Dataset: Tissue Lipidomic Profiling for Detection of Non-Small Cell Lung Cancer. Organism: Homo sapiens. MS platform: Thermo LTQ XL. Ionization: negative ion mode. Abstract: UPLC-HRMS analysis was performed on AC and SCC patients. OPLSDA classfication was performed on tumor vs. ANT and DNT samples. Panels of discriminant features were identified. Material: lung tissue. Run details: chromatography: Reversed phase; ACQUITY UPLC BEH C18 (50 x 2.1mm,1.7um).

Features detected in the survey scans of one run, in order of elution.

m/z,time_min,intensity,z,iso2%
371.1368,0.38,1.6e6,-,-
404.1048,0.38,1.5e6,-,-
173.0084,0.40,1.7e6,-,-
191.0191,0.41,2.0e6,-,-
727.4011,0.44,5.8e6,-,-
759.8732,0.44,2.0e6,-,-
146.0448,0.45,1.9e7,1,-
377.0860,0.45,1.9e7,1,30
539.1390,0.45,1.5e7,1,30
279.0391,0.45,6.5e6,-,-
259.0225,0.45,3.4e6,-,-
701.1926,0.45,3.1e6,-,-
180.0658,0.45,2.9e6,-,-
239.1148,0.45,2.8e6,-,-
217.0480,0.45,2.3e6,-,-
131.0814,0.45,2.3e6,-,-
195.0504,0.45,2.2e6,-,-
256.0593,0.45,1.8e6,-,-
187.1080,0.45,1.7e6,-,-
811.8257,0.45,1.6e6,-,-
124.0062,0.49,2.7e7,1,-
215.0324,0.49,2.3e7,-,-
357.0555,0.49,1.2e7,1,-
128.0341,0.49,9.2e6,-,-
217.0295,0.49,7.6e6,-,-
267.0735,0.49,4.3e6,1,-
281.0364,0.49,2.0e6,-,-
248.9604,0.53,1.4e8,1,1
112.9843,0.53,7.1e7,1,-
195.0245,0.53,1.5e7,-,-
154.9727,0.53,1.3e7,1,-
330.0785,0.53,1.3e7,-,-
152.9771,0.53,1.2e7,-,-
264.9344,0.53,9.1e6,-,-
293.0493,0.53,8.4e6,1,-
180.9722,0.53,6.7e6,-,-
259.9822,0.53,4.5e6,-,-
455.1024,0.53,3.0e6,1,-
334.0760,0.53,2.7e6,-,-
323.0598,0.53,1.9e6,-,-
210.9986,0.53,1.8e6,-,-
224.9990,0.56,1.5e7,-,-
151.0251,0.56,5.3e6,-,-
254.0258,0.56,3.8e6,-,-
240.0099,0.56,2.7e6,-,-
170.9433,0.56,2.3e6,-,-
171.0630,0.56,2.1e6,-,-
131.0114,0.56,2.0e6,-,-
333.0944,0.56,1.7e6,-,-
135.0301,0.59,2.1e7,1,-
146.9820,0.59,8.5e6,-,-
167.0201,0.59,4.8e6,1,-
145.0608,0.59,4.2e6,-,-
181.9652,0.59,3.6e6,-,-
148.9790,0.59,3.2e6,-,-
183.9623,0.59,1.6e6,-,-
145.0495,0.59,1.5e6,-,-
201.0375,0.61,9.9e6,1,-
353.1610,0.61,8.2e6,1,-
269.0879,0.61,4.5e6,1,-
118.0497,0.61,4.4e6,-,-
243.0622,0.61,2.6e6,1,-
236.0208,0.61,2.2e6,-,-
168.0269,0.61,1.8e6,-,-
225.9862,0.61,1.6e6,-,-
164.0707,0.63,3.1e6,1,-
179.0553,0.63,3.1e6,-,-
325.2024,0.63,1.7e6,-,-
327.2181,0.65,2.7e6,1,-
161.0445,0.65,1.6e6,-,-
217.0117,0.65,1.6e6,-,-
329.2337,0.65,1.5e6,1,-
157.0108,0.67,8.6e6,1,-
132.0291,0.67,4.3e6,1,-
130.0862,0.67,4.1e6,1,-
207.1022,0.67,2.8e6,1,-
351.2181,0.67,2.7e6,1,-
349.2028,0.67,2.5e6,1,-
104.0340,0.67,1.7e6,-,-
307.1918,0.67,1.7e6,-,-
267.1141,0.67,1.5e6,-,-
265.1480,0.70,2.2e7,1,4
311.2231,0.70,1.1e7,1,-
309.2075,0.70,8.2e6,1,-
111.0187,0.70,5.3e6,-,-
187.0412,0.70,4.9e6,-,-
173.1035,0.70,4.9e6,-,-
335.2232,0.70,4.1e6,1,-
333.2076,0.70,1.8e6,1,-
666.0610,0.74,3.5e7,1,13
154.0612,0.74,6.9e6,1,-
259.0224,0.74,2.3e6,1,-
140.0107,0.74,2.0e6,-,-
664.0658,0.74,1.8e6,1,-
103.0387,0.74,1.7e6,-,-
225.0613,0.77,4.4e6,1,-
309.1744,0.77,3.8e6,-,-
311.1690,0.77,2.8e6,1,-
233.1544,0.77,1.5e6,1,-
619.2898,0.80,7.5e6,1,-
